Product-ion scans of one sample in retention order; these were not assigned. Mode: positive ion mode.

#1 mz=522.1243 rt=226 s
|m/z|Int.|
|:---|:---|
|147.0490|95|
|162.0929|81|
|221.0459|93|
|229.0957|128|
|231.0594|84|
|260.0984|101|
|274.0720|1000|
|275.0742|167|
|282.0069|77|
|301.0731|104|
|303.0862|88|
|305.2494|93|
|331.0859|119|
|367.3808|84|
|411.4370|79|
|451.5011|150|
|469.2475|86|
|476.1906|119|
|483.1462|88|
|507.5031|361|
|520.1437|84|
|522.1287|632|

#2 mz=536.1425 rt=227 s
|m/z|Int.|
|:---|:---|
|138.0539|145|
|147.1870|132|
|195.0652|145|
|259.1037|128|
|260.1009|162|
|267.1925|179|
|271.1431|686|
|272.1502|159|
|273.0657|233|
|281.0796|284|
|288.0873|1000|
|289.0883|578|
|289.1520|422|
|338.1145|128|
|375.1118|196|
|391.1640|139|
|415.1881|162|
|433.2007|213|
|443.2159|142|
|453.1660|149|
|534.1606|179|
|536.1500|885|

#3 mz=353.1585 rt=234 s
|m/z|Int.|
|:---|:---|
|137.0609|37|
|163.1567|48|
|212.9082|40|
|215.0589|35|
|223.0113|40|
|232.1259|39|
|240.1020|72|
|245.1021|59|
|291.1175|40|
|292.2200|40|
|293.1300|37|
|299.1335|57|
|301.2163|39|
|303.0500|40|
|309.6629|46|
|328.1412|42|
|331.1568|35|
|338.1334|59|
|347.0156|35|
|349.0643|48|
|351.2063|37|
|353.1602|1000|

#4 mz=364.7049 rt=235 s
|m/z|Int.|
|:---|:---|
|86.0961|1000|
|87.0972|58|
|126.0591|64|
|127.0371|58|
|136.0754|110|
|167.0733|95|
|185.0894|97|
|196.0845|54|
|199.1418|54|
|224.0974|130|
|242.1099|54|
|249.1573|62|
|264.1396|60|
|267.1872|58|
|277.1608|54|
|313.0933|62|
|313.1852|56|
|316.1842|60|
|324.1580|54|
|339.1138|81|
|354.1783|124|
|363.1731|85|

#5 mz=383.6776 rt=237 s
|m/z|Int.|
|:---|:---|
|130.0642|53|
|170.0556|19|
|203.0436|14|
|211.0735|23|
|217.0828|14|
|227.0991|16|
|251.1245|18|
|253.0721|25|
|310.0531|18|
|313.1418|20|
|360.6784|30|
|361.1672|31|
|361.6800|27|
|362.0959|19|
|362.1233|38|
|368.6727|66|
|369.1792|21|
|369.6718|27|
|374.6714|138|
|375.1765|66|
|376.1840|15|
|383.6764|1000|

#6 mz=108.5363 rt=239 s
|m/z|Int.|
|:---|:---|
|87.0051|151|
|89.4941|119|
|96.0112|165|
|97.5162|99|
|98.5125|1000|

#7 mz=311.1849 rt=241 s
|m/z|Int.|
|:---|:---|
|121.1016|176|
|196.9920|109|
|211.0452|124|
|219.0224|186|
|229.0360|114|
|230.9731|119|
|257.0243|138|
|257.0632|114|
|258.9962|186|
|259.7573|200|
|262.9319|195|
|266.0724|171|
|268.2977|143|
|273.9303|148|
|275.0812|181|
|275.2217|224|
|278.0303|152|
|278.0577|129|
|288.0787|124|
|290.1091|424|
|299.1149|305|
|311.1872|1000|

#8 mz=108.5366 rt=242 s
|m/z|Int.|
|:---|:---|
|85.0060|179|
|87.0038|1000|
|96.0069|209|

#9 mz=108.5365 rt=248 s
|m/z|Int.|
|:---|:---|
|87.0082|824|
|96.0097|431|
|98.0150|1000|
|99.0153|451|

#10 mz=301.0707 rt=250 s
|m/z|Int.|
|:---|:---|
|109.0664|38|
|113.1304|30|
|120.0573|33|
|127.1182|28|
|128.0626|35|
|142.0845|31|
|175.0436|33|
|188.0938|63|
|193.9428|28|
|211.0863|35|
|212.0471|38|
|216.0783|30|
|229.0450|28|
|238.1047|34|
|241.2009|37|
|258.0565|101|
|258.9211|28|
|276.9406|56|
|286.0465|271|
|287.0545|44|
|290.0784|29|
|301.0746|1000|

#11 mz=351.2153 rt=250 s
|m/z|Int.|
|:---|:---|
|85.0277|104|
|90.9765|138|
|160.1190|107|
|167.0714|104|
|168.0820|110|
|213.0557|107|
|261.1058|72|
|279.0893|69|
|289.1026|66|
|290.9788|85|
|292.2430|113|
|322.1518|79|
|326.1136|129|
|329.0831|91|
|329.1358|79|
|331.0516|217|
|349.0685|72|
|349.1042|126|
|349.1399|437|
|349.1749|179|
|349.6582|82|
|351.2203|1000|

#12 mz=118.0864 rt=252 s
|m/z|Int.|
|:---|:---|
|118.0869|1000|

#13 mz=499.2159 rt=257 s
|m/z|Int.|
|:---|:---|
|121.1038|107|
|133.1071|92|
|173.0956|94|
|198.1897|112|
|206.0675|107|
|207.0624|79|
|209.1067|115|
|211.1243|97|
|231.1393|247|
|232.1429|99|
|258.1234|79|
|321.1071|92|
|334.0937|86|
|344.1799|89|
|395.1773|181|
|408.8918|94|
|413.1821|883|
|414.1800|97|
|435.2112|81|
|450.8191|94|
|482.3904|84|
|499.2126|1000|

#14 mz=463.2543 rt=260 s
|m/z|Int.|
|:---|:---|
|97.0299|42|
|127.0396|132|
|133.1022|44|
|151.0727|55|
|161.1335|123|
|173.1162|53|
|179.1451|183|
|197.1536|79|
|225.1480|80|
|237.1479|117|
|239.1627|40|
|287.1654|78|
|293.1796|43|
|305.1747|225|
|306.1812|52|
|323.1842|482|
|324.1860|45|
|341.1479|57|
|341.1954|1000|
|342.1982|326|
|359.2105|202|
|431.2368|43|

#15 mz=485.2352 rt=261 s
|m/z|Int.|
|:---|:---|
|173.1362|36|
|179.0011|19|
|215.1516|19|
|229.0899|35|
|255.1301|18|
|256.1143|19|
|259.1033|53|
|267.1256|32|
|271.1197|31|
|296.1253|19|
|313.1325|19|
|323.1869|24|
|339.1770|40|
|381.1863|62|
|399.1418|28|
|399.1992|798|
|400.2018|120|
|401.2061|31|
|430.1902|18|
|446.8676|20|
|455.1849|19|
|485.2366|1000|

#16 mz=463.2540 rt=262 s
|m/z|Int.|
|:---|:---|
|81.0691|36|
|119.0862|29|
|127.0384|110|
|133.1005|52|
|135.1185|44|
|151.0753|88|
|161.1352|186|
|179.1431|142|
|180.1476|39|
|197.1542|129|
|221.1542|29|
|229.0861|36|
|237.1488|44|
|287.1645|58|
|305.1733|225|
|323.1859|722|
|324.1907|114|
|341.1961|1000|
|342.2008|214|
|343.1986|29|
|359.2091|223|
|360.2091|39|

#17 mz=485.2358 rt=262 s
|m/z|Int.|
|:---|:---|
|81.0709|19|
|99.0797|31|
|179.1501|20|
|197.1566|20|
|229.0844|18|
|259.0999|20|
|267.1316|23|
|285.1350|19|
|305.1696|19|
|313.1339|27|
|339.1818|38|
|341.1694|17|
|356.9881|20|
|381.1882|71|
|382.1942|28|
|399.2007|761|
|400.2033|172|
|401.1989|18|
|475.2153|22|
|485.2341|1000|

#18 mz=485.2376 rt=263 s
|m/z|Int.|
|:---|:---|
|154.1329|59|
|201.1610|52|
|219.1744|68|
|244.0750|40|
|259.0973|94|
|269.2006|41|
|276.1145|44|
|293.1778|40|
|301.0891|43|
|303.2971|40|
|312.8472|44|
|355.2000|44|
|369.1657|43|
|399.2003|542|
|400.1680|40|
|400.2042|60|
|423.0751|39|
|441.0638|40|
|473.0130|41|
|478.2276|40|
|483.2378|39|
|485.2364|1000|

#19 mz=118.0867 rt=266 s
|m/z|Int.|
|:---|:---|
|100.0826|69|
|118.0863|1000|

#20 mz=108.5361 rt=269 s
|m/z|Int.|
|:---|:---|
|86.9390|941|
|87.0008|323|
|96.0071|1000|

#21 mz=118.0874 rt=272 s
|m/z|Int.|
|:---|:---|
|115.5041|102|
|118.0857|1000|

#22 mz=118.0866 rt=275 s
|m/z|Int.|
|:---|:---|
|116.9601|74|
|118.0239|107|
|118.0855|1000|
|118.1227|244|

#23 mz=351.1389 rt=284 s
|m/z|Int.|
|:---|:---|
|84.0560|641|
|87.1003|67|
|91.0558|65|
|120.0801|302|
|121.0832|62|
|125.0145|129|
|128.0594|67|
|128.1067|157|
|156.1008|104|
|175.1010|53|
|181.9508|53|
|187.8056|51|
|194.1181|583|
|208.0657|62|
|273.0500|76|
|314.8837|74|
|315.0844|55|
|330.8755|53|
|339.6737|85|
|349.0999|55|
|349.1426|380|
|351.1396|1000|

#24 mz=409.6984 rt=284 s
|m/z|Int.|
|:---|:---|
|81.0697|57|
|84.0471|63|
|130.0700|105|
|161.0294|71|
|199.0823|65|
|232.0369|61|
|297.1373|83|
|331.1785|59|
|336.8915|71|
|349.4091|85|
|351.8646|57|
|363.8525|81|
|368.1188|57|
|370.8951|97|
|375.7110|57|
|382.0200|61|
|388.8918|81|
|390.7323|67|
|405.1138|85|
|407.2342|59|
|407.4781|59|
|409.6991|1000|

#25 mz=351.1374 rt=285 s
|m/z|Int.|
|:---|:---|
|84.0512|68|
|95.0475|94|
|120.0619|105|
|120.0812|325|
|149.0966|63|
|194.1192|1000|
|195.1243|117|
|207.0740|74|
|221.0828|77|
|259.1017|68|
|262.9265|88|
|271.1027|85|
|272.1141|97|
|274.0708|71|
|290.0337|88|
|299.1910|88|
|311.8647|94|
|331.0484|68|
|337.8867|85|
|348.1006|71|
|349.1434|741|
|351.1374|712|

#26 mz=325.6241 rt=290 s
|m/z|Int.|
|:---|:---|
|113.9624|430|
|160.1237|329|
|182.0723|734|
|187.8946|354|
|199.1717|367|
|206.0945|354|
|227.0698|354|
|229.1885|354|
|239.0731|785|
|241.0386|380|
|243.0646|443|
|255.0634|583|
|256.0623|570|
|270.0954|354|
|271.0968|975|
|285.1123|1000|
|290.0889|468|
|294.0970|367|
|295.0079|430|
|295.1427|329|
|311.1318|570|
|314.1303|557|

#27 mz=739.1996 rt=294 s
|m/z|Int.|
|:---|:---|
|95.0497|28|
|177.0555|33|
|197.0946|30|
|274.8635|40|
|365.0600|35|
|365.1013|165|
|366.1046|95|
|395.1100|1000|
|396.1142|237|
|397.1308|45|
|403.1916|39|
|436.1402|64|
|437.0822|50|
|457.5039|27|
|463.4889|26|
|527.2261|39|
|534.6254|26|
|602.9502|30|
|611.2710|26|
|685.0802|26|
|736.3482|26|
|739.1974|28|

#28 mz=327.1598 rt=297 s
|m/z|Int.|
|:---|:---|
|144.0832|61|
|151.0528|41|
|155.0874|88|
|157.1283|56|
|185.0639|51|
|199.0786|51|
|211.1351|43|
|213.0569|50|
|214.0255|53|
|239.0799|166|
|241.7309|60|
|255.0733|89|
|271.0956|182|
|281.9164|45|
|285.0621|43|
|285.1103|99|
|286.9176|43|
|297.1121|179|
|303.0590|43|
|315.1039|55|
|315.9944|48|
|327.1628|1000|

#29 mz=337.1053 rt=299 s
|m/z|Int.|
|:---|:---|
|139.1154|52|
|164.9290|74|
|194.9475|67|
|250.9362|55|
|261.9146|78|
|269.8855|67|
|278.9142|104|
|281.0538|76|
|290.9044|81|
|291.0768|64|
|294.0341|69|
|294.9179|64|
|304.0240|50|
|314.9143|57|
|317.0599|71|
|317.9254|59|
|318.0778|59|
|324.0446|59|
|324.0746|62|
|326.9317|78|
|333.1663|48|
|337.1082|1000|

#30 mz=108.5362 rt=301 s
|m/z|Int.|
|:---|:---|
|87.0025|892|
|96.0092|1000|
|96.1035|523|
|97.0258|492|

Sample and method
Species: Citrus sinensis
Instrument: maXis 4G
Preparation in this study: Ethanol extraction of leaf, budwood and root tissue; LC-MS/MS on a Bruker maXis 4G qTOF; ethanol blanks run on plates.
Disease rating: 3
Setting: orchard grove
Strain: Hamlin scion
Extract: ethanol
Material: Leaf
Genotype: rootstock Swingle
Project: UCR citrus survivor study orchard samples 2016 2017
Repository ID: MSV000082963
